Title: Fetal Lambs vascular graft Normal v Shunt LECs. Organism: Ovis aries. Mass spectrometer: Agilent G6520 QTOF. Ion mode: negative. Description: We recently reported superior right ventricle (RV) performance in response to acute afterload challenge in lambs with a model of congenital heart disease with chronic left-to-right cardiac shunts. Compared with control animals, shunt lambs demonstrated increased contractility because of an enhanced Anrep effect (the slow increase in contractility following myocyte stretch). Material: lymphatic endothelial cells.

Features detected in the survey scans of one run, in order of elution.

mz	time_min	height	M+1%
325.187	28.49	1.9e3	24
473.855	28.49	8.9e2	-
410.855	28.51	1.6e3	-
278.946	28.51	1.0e3	-
408.862	28.54	1.4e3	-
293.187	28.54	1.1e3	-
434.872	28.54	1.0e3	-
181.001	28.54	9.1e2	-
193.026	28.56	2.2e3	-
438.861	28.56	1.4e3	-
196.878	28.56	1.3e3	-
137.036	28.56	9.1e2	-
241.215	28.57	1.1e3	-
445.191	28.57	1.0e3	-
277.201	28.57	9.8e2	-
161.003	28.59	1.1e3	-
252.901	28.59	1.1e3	-
473.844	28.59	1.0e3	-
323.009	28.59	8.9e2	-
412.835	28.62	1.8e3	-
410.852	28.62	1.3e3	-
233.046	28.62	1.1e3	-
325.184	28.64	1.9e3	-
397.863	28.64	1.7e3	-
412.831	28.64	1.7e3	-
170.832	28.66	1.1e3	-
182.966	28.66	9.2e2	-
165.011	28.67	9.2e2	-
476.841	28.69	1.4e3	-
209.004	28.69	9.2e2	-
280.990	28.71	1.2e3	-
155.947	28.71	1.2e3	-
436.862	28.72	1.3e3	-
445.206	28.72	1.1e3	-
1008.027	28.72	1.0e3	-
330.979	28.72	1.0e3	-
121.036	28.74	1.7e3	-
278.943	28.74	1.5e3	-
138.019	28.74	9.6e2	-
325.182	28.76	2.0e3	-
